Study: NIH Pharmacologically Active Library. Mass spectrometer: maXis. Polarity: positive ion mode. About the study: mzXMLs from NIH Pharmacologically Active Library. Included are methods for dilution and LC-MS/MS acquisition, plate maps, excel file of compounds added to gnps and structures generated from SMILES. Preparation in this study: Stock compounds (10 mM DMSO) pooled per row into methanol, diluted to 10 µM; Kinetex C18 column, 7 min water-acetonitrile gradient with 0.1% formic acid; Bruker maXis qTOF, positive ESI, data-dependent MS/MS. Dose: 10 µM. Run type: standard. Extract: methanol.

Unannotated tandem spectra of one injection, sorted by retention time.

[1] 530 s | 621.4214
strong (>30%): 315.049 333.063 335.061 621.415
medium (5-30%): 97.100 129.990 163.119 175.030 184.884 192.180 214.144 219.092 219.133 220.095 226.034 237.107 243.030 289.095 297.899 299.028 316.057 317.054 334.073 334.267 340.346 341.923 394.223 409.126 521.217 522.215 523.221 524.215 581.563 617.446 619.400 619.738

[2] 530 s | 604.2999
strong (>30%): 299.028 315.054 333.063 335.067 563.270 564.281 565.272 601.458
medium (5-30%): 123.949 129.997 176.111 178.140 185.236 197.979 208.000 237.113 255.184 281.080 290.915 316.059 317.049 331.147 333.106 334.053 440.854 449.142 449.741 452.303 476.414 521.231 522.225 545.372 548.234 561.686 570.352 602.713

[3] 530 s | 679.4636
strong (>30%): 679.457
medium (5-30%): 128.159 129.988 135.978 151.101 158.966 167.137 207.028 223.066 267.002 268.973 283.270 339.165 364.719 373.134 373.230 381.123 383.123 401.233 454.180 495.268 551.352 571.517 575.015 578.375 587.443 607.884 613.900 621.394 674.587 676.453 677.273 677.413 677.462 677.680 677.915

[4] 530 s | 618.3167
strong (>30%): 315.057 317.055 333.064 334.063 335.060 521.223 522.231 523.222 616.133
medium (5-30%): 81.112 129.991 142.935 166.915 186.938 192.144 219.099 222.968 241.958 252.172 254.075 272.119 289.907 299.018 314.976 316.060 390.663 418.250 453.243 505.186 524.221 525.304 555.519 581.457 615.351 615.419 615.533

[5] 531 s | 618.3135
strong (>30%): 299.022 301.031 315.055 317.048 333.067 334.072 335.062 388.236 521.225 523.222 524.235 616.145
medium (5-30%): 51.053 143.157 167.054 167.979 172.072 181.037 191.134 211.219 265.985 277.001 287.093 288.005 293.129 300.019 315.984 316.061 318.079 320.052 347.007 468.316 513.470 521.316 561.343 615.430

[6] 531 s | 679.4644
strong (>30%): 677.450 679.460
medium (5-30%): 107.974 113.013 122.055 129.988 158.960 161.939 207.039 215.069 245.098 259.113 269.006 299.047 312.973 347.173 383.135 388.248 402.790 409.275 439.177 439.211 452.879 495.180 495.264 497.779 605.306 619.035 620.303 632.583 649.474 650.591 663.524 675.984 676.481 677.750

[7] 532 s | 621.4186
strong (>30%): 315.052 333.067 523.221 618.437 621.417
medium (5-30%): 103.003 106.948 117.087 178.162 264.928 281.087 289.116 299.016 300.033 301.026 316.053 317.055 319.028 320.002 334.068 335.065 335.070 347.408 367.191 379.397 507.185 521.217 522.224 522.235 539.329 559.317 574.363 581.425 589.395 591.387 619.406

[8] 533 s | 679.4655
strong (>30%): 126.003 133.978 189.155 208.103 216.912 218.939 226.957 243.935 247.241 270.969 320.861 325.049 325.075 341.017 344.132 355.073 356.094 359.036 384.149 483.343 493.300 495.252 495.469 500.875 538.354 551.288 607.378 611.428 637.514 644.579 661.445 663.451 675.483 676.378 677.372 677.458

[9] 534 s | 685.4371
strong (>30%): 115.005 120.080 125.118 127.080 129.989 165.093 171.061 207.033 226.044 226.969 233.173 252.881 267.022 268.990 281.047 290.844 327.091 327.131 344.019 355.069 355.100 356.056 398.091 429.093 430.089 431.088 498.322 559.836 562.353 645.333 653.469 669.414 682.400 682.458 683.421 683.612

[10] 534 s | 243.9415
strong (>30%): 107.966 108.086 135.107 148.112 159.099 160.040 160.088 171.101 173.108 174.123 180.077 182.099 184.110 185.125 196.108 198.086 204.172 212.114 214.145 226.190 227.125 229.115 242.183
medium (5-30%): 106.063 143.970 155.071 172.114 181.874 202.109 220.081

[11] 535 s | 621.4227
strong (>30%): 621.419
medium (5-30%): 128.137 129.988 140.052 149.019 158.961 161.107 164.092 200.948 239.963 241.040 243.932 244.131 259.928 265.957 316.059 333.080 334.065 340.366 350.796 369.893 371.219 372.194 413.434 474.510 479.470 505.193 507.540 519.342 545.351 552.420 568.336 581.474 618.435 618.881 619.405

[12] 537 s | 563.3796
strong (>30%): 563.376
medium (5-30%): 96.948 109.075 110.100 132.080 158.961 162.939 169.050 176.892 184.890 215.125 226.947 258.173 279.212 317.115 342.706 357.132 359.200 366.396 369.201 371.212 372.171 374.201 375.087 397.282 430.921 494.341 505.489 511.989 518.341 533.320 556.940 560.373 561.373 561.407

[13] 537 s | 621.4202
strong (>30%): 619.395 619.456 621.417
medium (5-30%): 55.042 78.027 90.973 107.960 119.146 184.895 187.953 192.145 197.974 204.087 216.918 226.944 240.078 241.170 265.970 311.295 331.208 336.065 346.886 352.887 369.251 387.234 405.236 440.405 454.208 528.184 567.312 581.311 583.506 588.310 604.344 605.323 618.425

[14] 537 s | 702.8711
strong (>30%): 158.965 226.949 644.354
medium (5-30%): 139.011 140.024 161.009 163.109 164.919 189.092 228.956 262.905 266.968 294.936 303.941 317.172 337.695 365.265 383.140 384.138 439.200 509.709 512.832 552.398 587.378 589.298 590.309 602.310 626.902 645.374 646.355 646.395 647.376 664.328 700.478 700.707 701.012

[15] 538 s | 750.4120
strong (>30%): 709.380 710.385 711.381
medium (5-30%): 653.313 693.348 694.355 695.352 696.352 712.385
weak (<5%): 147.116 251.086 317.045 331.146 333.069 335.060 351.073 387.209 388.210 441.278 447.149 487.180 488.186 489.190 505.190 521.223 522.227 523.215 631.426 632.433 637.283 654.318 655.312 656.292 677.321 709.525 713.377

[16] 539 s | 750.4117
strong (>30%): 709.380 710.382 711.378
medium (5-30%): 653.312 693.346 694.352 695.348 696.338 712.383
weak (<5%): 251.084 269.102 299.023 315.052 316.057 317.054 331.143 333.066 387.205 388.210 441.289 447.144 448.148 487.185 489.174 505.186 521.229 522.229 523.215 555.201 631.429 632.428 637.281 654.316 655.307 679.311 713.379

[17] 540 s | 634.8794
strong (>30%): 158.962 223.142 226.951 429.297 448.912 593.491 631.419 632.355 632.450
medium (5-30%): 77.981 90.972 135.006 159.057 160.025 161.019 168.938 179.061 179.221 227.942 227.966 235.153 301.134 335.066 377.237 412.144 412.213 465.239 477.172 481.154 511.340 551.354 552.280 611.296 631.452

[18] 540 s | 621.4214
strong (>30%): 242.958 340.348 579.332 619.417 621.413
medium (5-30%): 128.954 129.982 158.958 172.020 178.933 184.903 190.155 224.956 226.949 240.963 241.958 244.959 248.050 265.971 310.834 312.300 343.103 385.161 386.917 392.835 398.156 409.139 410.130 447.269 454.230 496.161 510.288 577.322 597.352 619.425 619.735

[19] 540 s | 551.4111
strong (>30%): 156.951 163.114 163.140 171.058 182.831 193.115 216.921 286.122 298.347 299.355 310.290 319.177 369.213 369.893 382.404 414.982 429.257 437.223 549.360 551.414
medium (5-30%): 193.054 214.040 283.113 308.246 357.121 370.204 404.347 481.420 485.389 490.322 534.851 545.467 548.381

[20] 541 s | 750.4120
strong (>30%): 709.381 710.384 711.381
medium (5-30%): 653.318 693.351 694.353 695.348 696.355 712.381
weak (<5%): 173.138 219.095 315.052 331.147 335.063 351.077 353.079 387.208 401.197 431.123 441.293 447.148 471.151 487.184 488.188 489.201 505.193 523.227 572.242 631.418 632.432 637.286 654.319 655.318 656.319 697.351 713.386

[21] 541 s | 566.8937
strong (>30%): 158.964 226.949 564.371
medium (5-30%): 55.078 90.973 95.083 110.111 120.989 147.102 161.107 215.029 227.948 231.215 282.277 283.265 309.296 310.312 311.301 313.215 320.869 330.336 358.190 374.286 433.454 454.306 482.409 487.115 497.265 504.309 518.387 533.376 548.378 563.380 564.628 565.380

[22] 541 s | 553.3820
strong (>30%): 250.001 263.154 299.348 369.207 370.211 386.197 550.618 551.362 551.404 551.628
medium (5-30%): 158.966 168.073 171.134 174.941 185.126 185.887 202.152 205.117 214.965 216.925 221.922 237.227 259.124 288.136 298.345 313.184 314.198 378.143 385.197 403.284 429.241 459.027 482.326 517.313 524.532 536.225

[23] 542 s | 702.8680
strong (>30%): 158.962 226.949
medium (5-30%): 118.095 184.883 227.952 228.959 242.961 243.944 248.053 265.951 281.061 285.867 356.077 360.753 379.127 388.854 419.243 437.199 437.283 475.288 496.291 517.327 523.015 523.352 551.299 573.159 646.365 664.324 666.777 667.810 688.610 691.460 699.397 699.449 699.969 700.448

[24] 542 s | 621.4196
strong (>30%): 240.959 242.955 411.148 577.326 579.340 619.393 621.413
medium (5-30%): 95.900 117.089 148.112 158.972 170.931 175.049 184.993 209.059 210.107 212.872 213.023 216.919 217.814 223.957 224.943 241.966 249.312 321.190 340.351 404.195 409.150 410.143 549.352 551.360 572.434 576.590 580.343 596.366 619.436

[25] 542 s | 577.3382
strong (>30%): 240.959 242.958 409.146 411.157
medium (5-30%): 122.098 129.158 135.002 158.970 168.936 170.933 186.943 216.113 222.946 226.916 226.946 241.952 243.949 243.970 244.166 245.833 266.877 272.177 282.284 296.295 374.040 390.280 410.137 411.149 447.320 541.325 558.280 574.541 575.375 575.434 575.692 577.341

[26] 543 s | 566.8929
strong (>30%): 158.964 226.949 265.957 311.319 358.221 453.182 563.377 564.377 565.392
medium (5-30%): 90.971 122.091 123.038 157.106 158.986 159.075 227.195 229.086 229.761 284.277 292.906 300.182 319.054 324.362 341.271 360.220 365.163 369.209 371.228 418.168 497.258 509.983 533.413 559.221 564.321 564.505 565.238

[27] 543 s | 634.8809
strong (>30%): 158.964 177.109 226.952 239.147 252.882 309.215 311.291
medium (5-30%): 70.994 115.983 122.093 165.091 177.162 220.170 227.090 227.961 231.091 294.933 310.308 311.319 330.876 340.348 362.918 383.281 411.136 463.194 478.169 518.360 539.382 565.371 579.317 589.194 589.363 589.397 593.463 612.494 632.603

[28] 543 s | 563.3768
strong (>30%): 158.961 561.405 563.373
medium (5-30%): 127.083 130.159 174.126 175.094 177.160 184.887 193.121 214.076 226.880 226.945 236.244 251.047 268.871 282.271 299.262 301.169 310.294 311.305 383.223 387.262 408.094 472.000 491.324 495.276 522.401 523.338 534.245 548.420 557.063 557.420 560.525 561.368

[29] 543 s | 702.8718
strong (>30%): 158.964 226.951
medium (5-30%): 59.958 105.082 108.005 118.080 130.168 149.129 156.144 156.976 183.103 184.912 195.955 210.061 211.020 253.075 273.123 291.892 294.936 304.964 340.367 355.135 362.892 389.243 426.943 442.191 452.039 467.165 473.298 537.399 601.356 616.362 646.360 658.508 698.996 701.150

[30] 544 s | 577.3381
strong (>30%): 186.949 240.959 242.955 409.145
medium (5-30%): 64.900 116.043 126.979 135.082 152.957 158.959 159.108 170.940 171.937 179.925 182.930 196.939 222.968 224.941 240.986 241.958 243.951 260.972 356.207 411.142 412.146 412.937 417.243 439.186 485.460 517.385 522.245 574.364 574.450 575.332 575.366 577.334

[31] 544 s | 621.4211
strong (>30%): 240.959 242.958 411.142 577.332 579.331 621.416
medium (5-30%): 72.052 98.949 168.940 169.939 178.949 180.944 186.943 188.948 200.117 216.924 222.880 222.944 225.951 226.957 233.952 241.922 241.962 243.962 281.018 340.364 409.142 410.150 412.145 537.408 578.333 580.338 581.345 619.314 619.402 619.457

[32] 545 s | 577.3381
strong (>30%): 168.937 240.957 242.956 409.153
medium (5-30%): 95.089 136.913 137.105 138.017 149.134 150.928 158.962 162.952 163.949 170.936 177.997 182.938 186.944 201.182 222.950 224.950 233.179 241.961 243.961 248.078 260.885 304.153 310.325 323.351 411.143 412.160 490.308 537.385 539.473 574.377 575.342 575.547

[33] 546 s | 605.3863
strong (>30%): 537.392 538.394
medium (5-30%): 94.063 120.093 129.988 172.117 200.952 226.957 252.878 286.135 308.190 355.070 358.159 358.830 360.858 369.203 400.816 420.845 429.269 439.782 448.326 503.115 515.056 533.292 537.215 538.133 539.390 539.405 540.390 570.354 603.335 603.411 603.529

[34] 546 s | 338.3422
strong (>30%): 46.035 105.071 111.108 130.125 162.931 180.941 181.088 184.892 219.883 241.136 261.136 273.254 295.137 297.292 307.122 308.197 311.163 323.144 324.150 324.178 336.014
medium (5-30%): 308.669 309.092 336.240

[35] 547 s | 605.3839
strong (>30%): 537.394 538.398
medium (5-30%): 133.091 158.970 163.937 180.987 194.195 218.981 234.199 235.047 248.916 283.255 284.999 328.660 331.107 369.201 375.207 387.454 411.127 446.319 457.748 537.262 538.005 538.448 539.397 539.429 539.438 540.396 541.649 561.345 602.492 602.540 602.591 602.853 603.404 603.561

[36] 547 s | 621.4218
strong (>30%): 240.959 242.958 409.144
medium (5-30%): 150.120 164.931 168.934 170.937 180.938 186.950 222.948 224.944 241.963 243.961 286.930 311.296 333.092 410.143 411.147 412.148 577.335 578.330 579.334 580.340 619.411 621.417
weak (<5%): 78.078 108.078 120.948 126.831 182.935 188.943 199.990 206.977 220.019 455.132 619.751

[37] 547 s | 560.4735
strong (>30%): 107.093 140.958 171.134 180.944 184.885 226.949 240.142 273.248 290.106 306.219 328.029 336.146 353.145 362.228 397.191 403.263 499.217 517.372 523.233 555.358 557.424 558.458
medium (5-30%): 513.238

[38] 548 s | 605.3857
strong (>30%): 537.393 538.387 538.395
medium (5-30%): 94.065 129.986 149.046 158.969 162.069 162.934 167.014 197.977 198.989 214.988 216.985 230.996 231.977 238.996 264.848 283.264 369.216 390.873 404.162 427.234 429.145 495.284 500.609 516.326 517.126 523.309 531.427 538.914 539.400 545.337 556.098 573.829 603.340

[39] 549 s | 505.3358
strong (>30%): 505.332
medium (5-30%): 97.098 107.976 150.972 155.074 156.069 166.092 169.824 185.003 187.933 193.782 197.918 204.994 240.911 278.139 278.215 289.363 298.229 326.181 356.185 363.221 391.239 428.853 438.256 447.285 449.253 461.083 462.208 462.397 466.278 467.336 500.564 501.353 503.321
weak (<5%): 222.945

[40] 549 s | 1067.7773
strong (>30%): 538.397 553.363 554.403 555.363
medium (5-30%): 115.016 226.951 230.999 245.894 267.957 285.012 313.182 314.187 322.900 352.898 355.057 360.767 368.876 371.802 384.817 421.780 428.255 430.904 437.814 483.756 537.400 549.351 549.444 551.399 552.412 554.245 554.352 615.891 700.848 717.272 758.028 1053.118
